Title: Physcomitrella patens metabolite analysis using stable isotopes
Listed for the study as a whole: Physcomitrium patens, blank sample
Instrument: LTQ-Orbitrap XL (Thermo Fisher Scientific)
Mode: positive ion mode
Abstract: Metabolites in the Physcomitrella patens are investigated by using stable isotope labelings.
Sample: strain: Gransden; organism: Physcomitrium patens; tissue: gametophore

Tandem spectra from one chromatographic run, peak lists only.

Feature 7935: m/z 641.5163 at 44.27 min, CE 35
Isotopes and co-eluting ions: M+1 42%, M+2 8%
MZ rel_int
285.290 50
287.257 96
337.307 91
339.323 47
361.258 40
503.472 44
529.488 42
531.554 98
543.505 50
549.545 378
557.588 67
567.499 103
605.501 49
623.463 999

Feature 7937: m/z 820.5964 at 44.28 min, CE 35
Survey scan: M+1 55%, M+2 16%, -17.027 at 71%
MZ rel_int
337.244 265
361.143 111
467.110 64
469.486 66
522.083 44
602.986 45
623.382 153
641.474 999
648.659 52
658.242 86
678.700 73
679.596 153
694.062 40
732.825 60
761.603 106
784.508 85
785.223 83
802.311 413
803.379 71

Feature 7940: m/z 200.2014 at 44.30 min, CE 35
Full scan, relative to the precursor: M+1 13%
MZ rel_int
71.078 94
74.097 142
83.016 47
85.014 40
88.025 999
89.109 40
97.097 41
102.036 794
116.081 299
130.051 141

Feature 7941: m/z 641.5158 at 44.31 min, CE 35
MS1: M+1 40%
MZ rel_int
269.272 48
285.296 75
287.308 112
337.353 93
339.328 52
361.270 49
531.382 94
549.424 411
557.456 84
567.496 110
605.498 47
623.442 999

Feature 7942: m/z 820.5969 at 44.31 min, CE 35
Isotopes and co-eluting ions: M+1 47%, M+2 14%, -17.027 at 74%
MZ rel_int
337.341 325
361.201 89
410.361 45
439.155 41
509.424 53
515.961 85
529.793 62
535.409 76
567.266 53
594.240 54
605.435 40
620.422 71
623.429 83
641.479 999
648.898 89
657.495 41
659.294 61
679.507 58
704.328 49
750.022 83
774.048 41
784.062 67
785.075 246
785.946 76
788.307 49
793.814 44
800.866 57
802.285 427
806.578 139

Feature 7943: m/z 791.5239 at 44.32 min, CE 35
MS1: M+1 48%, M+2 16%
MZ rel_int
479.299 66
497.474 58
535.366 144
629.547 73
650.352 94
651.373 88
772.468 352
773.418 999

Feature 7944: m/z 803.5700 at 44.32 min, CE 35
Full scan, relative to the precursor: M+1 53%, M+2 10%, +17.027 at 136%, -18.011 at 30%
MZ rel_int
337.328 56
449.346 61
475.272 53
481.417 46
496.267 51
531.348 47
550.633 58
551.456 61
641.459 999
653.546 46
661.988 197
662.806 219
705.163 65
725.546 118
731.632 56
749.532 158
759.544 47
760.432 88
767.377 143
785.314 571
786.156 61
794.012 68

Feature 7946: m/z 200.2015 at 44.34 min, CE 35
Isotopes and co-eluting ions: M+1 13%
MZ rel_int
71.021 97
74.091 130
88.022 999
89.071 44
100.137 41
102.038 872
116.089 339
130.113 150
158.177 58

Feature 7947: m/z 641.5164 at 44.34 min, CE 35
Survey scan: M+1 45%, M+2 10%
MZ rel_int
269.338 42
285.325 50
287.256 109
337.245 95
339.328 50
529.496 44
531.483 91
543.486 48
549.444 400
557.452 74
567.525 112
605.481 54
623.461 999

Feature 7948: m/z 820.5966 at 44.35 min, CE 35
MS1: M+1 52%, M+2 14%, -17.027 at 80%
MZ rel_int
337.263 322
507.283 85
509.361 123
561.744 42
563.933 54
575.492 68
594.348 73
621.402 40
623.411 48
640.961 101
641.585 999
643.412 44
646.994 59
658.340 82
674.430 45
679.618 107
746.422 46
754.765 45
761.474 57
776.206 51
784.532 135
785.371 182
801.297 81
802.364 276

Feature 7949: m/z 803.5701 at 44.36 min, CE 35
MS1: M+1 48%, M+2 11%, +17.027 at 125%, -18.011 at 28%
MZ rel_int
337.407 54
429.890 43
431.259 118
495.454 47
496.448 64
497.402 186
524.125 50
545.284 70
547.276 103
548.270 70
549.374 107
550.491 70
585.468 45
613.177 57
623.237 128
638.513 87
639.412 158
641.529 999
652.305 55
662.113 89
662.797 211
677.734 47
683.553 54
705.409 52
711.608 51
749.089 138
760.685 137
767.394 232
785.304 792

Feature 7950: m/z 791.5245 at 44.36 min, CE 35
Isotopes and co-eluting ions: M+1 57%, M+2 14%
MZ rel_int
479.272 48
535.378 89
648.552 42
650.443 137
651.508 76
690.702 60
768.733 46
772.524 396
773.411 999

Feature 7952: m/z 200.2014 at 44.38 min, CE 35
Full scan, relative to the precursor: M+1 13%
MZ rel_int
71.031 95
73.980 172
83.090 49
88.037 999
88.991 48
100.085 53
102.009 883
103.016 57
116.042 361
130.073 135
144.158 76
158.156 42

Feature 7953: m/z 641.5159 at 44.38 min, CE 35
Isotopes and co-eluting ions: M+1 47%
MZ rel_int
269.248 56
285.280 49
337.283 107
339.399 50
361.219 42
503.411 46
529.379 55
531.457 118
543.412 67
549.511 490
557.508 95
567.499 135
622.838 88
623.450 999

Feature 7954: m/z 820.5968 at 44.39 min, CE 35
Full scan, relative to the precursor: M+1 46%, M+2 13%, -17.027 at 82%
MZ rel_int
244.979 67
337.325 541
361.336 72
371.237 47
388.362 43
392.069 42
437.349 61
447.421 61
493.366 41
499.294 53
507.504 135
509.568 303
531.571 69
549.331 57
607.173 76
623.540 330
631.508 61
640.560 107
641.532 999
658.359 112
666.462 46
679.672 99
722.505 44
758.155 59
761.467 129
777.729 52
784.348 132
785.520 56
788.530 86
800.590 135
802.471 311
803.455 73
804.896 58

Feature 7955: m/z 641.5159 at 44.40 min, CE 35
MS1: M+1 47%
MZ rel_int
286.229 47
287.261 66
288.249 47
337.203 76
478.199 50
532.473 139
544.562 60
549.577 110
550.474 488
558.633 77
568.405 141
606.527 69
623.654 236
624.523 999

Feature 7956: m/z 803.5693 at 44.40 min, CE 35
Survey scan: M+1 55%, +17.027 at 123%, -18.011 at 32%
MZ rel_int
337.068 54
481.325 69
485.576 52
494.229 94
495.345 45
497.325 103
499.396 118
509.154 43
522.977 75
548.466 95
549.269 99
550.245 62
551.183 72
605.598 64
617.288 46
641.529 933
653.768 49
659.282 44
661.842 154
662.773 274
667.343 51
680.785 86
683.283 92
711.498 47
725.171 141
725.780 60
731.342 67
749.268 193
758.849 67
759.652 53
760.692 96
767.537 217
771.268 125
785.449 999
786.419 54
794.408 90

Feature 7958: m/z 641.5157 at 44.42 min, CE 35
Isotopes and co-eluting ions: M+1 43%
MZ rel_int
285.178 64
287.283 109
337.277 190
339.361 60
361.186 48
463.150 51
489.390 48
529.394 48
531.546 86
549.501 331
550.478 122
557.445 77
567.410 115
568.507 43
605.535 61
606.458 46
623.461 999
624.498 304

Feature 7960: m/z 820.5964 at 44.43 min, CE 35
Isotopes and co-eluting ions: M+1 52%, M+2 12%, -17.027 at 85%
MZ rel_int
337.363 248
361.367 86
394.193 49
418.292 51
508.294 210
509.419 136
553.511 42
555.364 44
567.377 58
623.508 254
641.434 999
657.632 43
658.520 51
679.169 180
759.740 60
761.385 69
764.154 64
773.327 41
776.352 50
777.377 77
784.107 50
785.249 109
788.357 72
802.530 385
803.691 42

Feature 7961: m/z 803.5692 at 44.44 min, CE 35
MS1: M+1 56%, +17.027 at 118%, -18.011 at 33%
MZ rel_int
263.264 49
452.334 42
496.152 80
497.251 136
517.348 45
548.338 73
549.461 73
551.238 150
577.041 43
623.249 43
641.439 866
661.957 116
662.617 197
679.414 60
680.344 62
687.324 57
705.876 40
706.512 47
709.669 63
721.810 65
725.401 152
749.401 132
759.891 94
760.807 159
767.362 228
781.241 47
784.694 50
785.351 999

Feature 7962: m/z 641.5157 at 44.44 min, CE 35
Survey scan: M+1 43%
MZ rel_int
287.276 65
288.348 52
337.375 82
531.562 44
532.590 60
549.479 152
550.493 447
558.569 58
567.386 43
568.565 157
623.609 290
624.474 999

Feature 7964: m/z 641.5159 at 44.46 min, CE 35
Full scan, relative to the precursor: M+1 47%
MZ rel_int
285.328 71
287.143 175
337.276 175
339.395 78
361.287 50
489.294 60
503.417 40
517.484 44
531.445 86
532.590 42
543.433 66
549.474 457
550.445 162
557.538 86
567.421 112
605.420 59
622.903 202
623.560 999
624.485 329

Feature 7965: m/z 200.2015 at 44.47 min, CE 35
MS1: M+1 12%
MZ rel_int
71.004 81
71.990 68
74.028 184
75.016 64
83.052 49
86.090 44
88.001 999
89.101 553
100.078 66
102.101 659
116.083 302
130.066 91
159.148 171
183.139 121

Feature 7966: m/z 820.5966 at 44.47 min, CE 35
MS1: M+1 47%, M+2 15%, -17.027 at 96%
MZ rel_int
287.301 67
337.242 230
435.418 48
463.235 48
508.410 45
509.438 132
525.230 41
553.658 87
563.319 45
589.429 41
623.558 159
641.409 999
740.365 62
757.348 46
760.895 50
761.699 60
784.032 45
801.797 148
802.638 183
803.607 101
811.075 78

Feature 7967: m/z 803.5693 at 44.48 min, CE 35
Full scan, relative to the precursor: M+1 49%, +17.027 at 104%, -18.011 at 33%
MZ rel_int
389.479 93
391.722 65
409.311 45
411.304 49
431.239 46
469.384 63
494.587 111
495.353 54
496.415 138
497.562 154
523.528 69
530.130 46
549.634 107
550.537 64
561.298 58
605.247 58
641.551 906
653.727 71
661.630 110
662.253 198
662.969 103
679.577 124
680.587 51
683.522 48
689.373 65
705.778 66
707.523 77
722.741 102
731.607 102
749.512 100
760.446 180
761.300 73
767.307 173
771.490 100
783.075 87
785.453 999

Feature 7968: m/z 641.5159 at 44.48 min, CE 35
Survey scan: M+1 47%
MZ rel_int
287.321 59
288.280 43
337.328 52
338.305 50
532.559 102
549.438 116
550.484 370
558.495 88
568.460 126
606.494 62
623.583 193
624.473 999

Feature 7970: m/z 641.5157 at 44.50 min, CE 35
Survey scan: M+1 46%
MZ rel_int
269.262 42
285.246 48
287.194 137
337.352 184
339.409 88
503.453 40
531.507 82
543.375 67
549.526 352
550.499 146
557.469 64
567.499 77
605.384 56
622.476 48
623.508 999
624.541 272

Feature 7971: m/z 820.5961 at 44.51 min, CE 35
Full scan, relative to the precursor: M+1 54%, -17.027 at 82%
MZ rel_int
337.230 436
361.270 48
407.439 47
419.029 49
507.131 54
508.167 48
509.345 114
527.477 40
533.547 70
553.397 85
623.354 62
637.475 46
641.411 999
679.351 189
774.168 61
784.924 327
785.677 48
802.486 373

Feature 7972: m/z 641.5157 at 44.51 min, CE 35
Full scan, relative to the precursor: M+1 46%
MZ rel_int
269.277 49
287.328 55
288.329 59
337.296 52
338.304 56
340.364 53
532.532 84
544.533 66
549.410 115
550.458 404
558.431 79
568.459 77
606.606 40
623.628 208
624.447 999

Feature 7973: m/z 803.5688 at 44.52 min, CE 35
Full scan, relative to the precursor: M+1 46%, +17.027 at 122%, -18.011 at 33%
MZ rel_int
337.019 47
448.658 61
451.434 73
461.325 47
463.386 48
493.164 90
494.301 49
495.430 82
496.340 116
497.267 237
499.398 54
505.272 52
523.209 140
529.390 57
546.805 54
548.301 102
549.422 136
550.558 57
623.406 96
641.520 999
653.656 57
661.146 70
662.121 81
662.782 190
680.586 97
683.563 88
705.526 146
725.385 107
731.510 84
749.445 177
755.175 60
759.193 101
760.553 212
767.527 202
771.428 87
785.313 858

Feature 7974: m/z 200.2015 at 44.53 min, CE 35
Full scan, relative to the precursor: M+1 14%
MZ rel_int
71.992 79
74.049 126
75.057 42
81.096 70
86.071 41
87.995 999
89.074 565
95.101 49
97.097 41
101.057 56
102.085 662
103.102 494
110.146 49
116.013 260
117.073 260
127.064 83
130.163 58
131.108 135
145.106 218
155.069 81
159.108 355
159.911 83
173.128 166
183.117 325

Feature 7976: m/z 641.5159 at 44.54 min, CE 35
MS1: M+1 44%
MZ rel_int
285.333 42
287.150 109
337.244 161
339.350 67
359.389 40
503.433 51
531.425 74
543.320 49
549.497 297
550.543 137
557.398 84
567.381 74
605.475 57
623.458 999
624.482 297

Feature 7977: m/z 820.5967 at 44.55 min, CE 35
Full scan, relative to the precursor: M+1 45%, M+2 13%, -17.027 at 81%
MZ rel_int
314.153 61
337.321 402
361.339 69
443.307 74
449.250 79
459.543 43
495.122 68
509.330 158
510.429 51
517.420 45
526.478 70
530.375 64
537.765 46
574.219 46
594.286 77
613.308 64
623.650 131
629.014 53
641.278 999
641.989 115
648.374 69
658.186 52
668.685 42
679.395 117
707.681 50
711.300 64
742.990 46
761.455 60
784.293 131
785.098 172
788.344 41
801.663 162
802.422 365
812.185 57

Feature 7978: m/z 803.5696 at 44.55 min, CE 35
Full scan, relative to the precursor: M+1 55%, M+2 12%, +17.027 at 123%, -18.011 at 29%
MZ rel_int
431.391 41
495.867 41
498.429 171
499.213 88
541.052 40
546.009 43
547.521 75
548.352 68
549.377 230
550.381 127
551.207 54
587.225 58
595.086 55
623.457 85
639.644 78
641.534 999
661.488 79
662.570 541
663.630 67
705.567 77
707.534 92
725.006 158
749.492 157
754.388 43
760.185 330
767.555 163
771.282 57
785.306 701

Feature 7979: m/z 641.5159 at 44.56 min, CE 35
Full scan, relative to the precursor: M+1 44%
MZ rel_int
287.324 63
337.338 58
338.391 46
530.535 41
532.580 133
544.575 48
549.347 106
550.516 385
558.524 65
567.444 44
568.486 114
606.506 41
623.332 115
624.465 999

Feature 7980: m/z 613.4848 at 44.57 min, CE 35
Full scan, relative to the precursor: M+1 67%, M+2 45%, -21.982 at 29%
MZ rel_int
287.336 44
335.206 52
337.402 61
475.303 41
489.383 84
503.461 133
515.380 41
521.462 398
529.352 60
539.415 205
553.415 44
557.618 59
577.518 90
585.272 47
595.405 999

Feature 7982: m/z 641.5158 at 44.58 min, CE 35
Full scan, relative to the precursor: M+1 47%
MZ rel_int
269.296 42
285.338 67
287.288 127
337.357 201
339.365 59
477.437 42
489.354 41
503.286 46
505.174 42
529.432 51
531.564 92
532.511 48
543.407 68
549.453 343
550.579 161
557.542 75
567.513 106
605.418 76
622.170 70
623.436 999
624.464 398

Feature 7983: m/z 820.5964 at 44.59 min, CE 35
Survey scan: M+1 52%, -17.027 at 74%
MZ rel_int
267.096 53
334.680 64
361.063 132
362.190 109
417.135 121
421.437 48
472.869 68
473.494 51
486.697 54
508.269 89
510.960 59
523.191 148
541.835 48
551.025 96
554.139 82
559.737 51
571.400 71
580.522 54
595.320 51
601.291 59
623.556 471
640.978 519
641.595 999
642.655 96
648.716 117
665.679 62
678.479 48
716.528 75
744.689 67
767.079 77
777.532 126
784.294 202
784.976 124
788.305 85
802.119 569
802.770 198

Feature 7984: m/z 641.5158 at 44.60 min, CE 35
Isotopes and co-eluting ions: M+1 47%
MZ rel_int
285.138 46
286.195 62
287.302 85
288.334 62
337.314 60
338.279 59
339.367 44
529.437 52
530.420 57
532.481 120
544.477 45
549.512 170
550.428 476
557.514 57
558.587 70
567.463 80
568.580 91
606.481 83
623.682 385
624.546 999

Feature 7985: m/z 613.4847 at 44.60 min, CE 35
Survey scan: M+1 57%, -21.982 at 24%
MZ rel_int
309.354 51
335.350 55
337.211 42
447.475 41
475.418 42
489.429 63
503.403 120
515.490 73
517.544 46
521.501 361
529.349 49
531.499 52
539.411 236
557.529 67
577.536 55
595.414 999
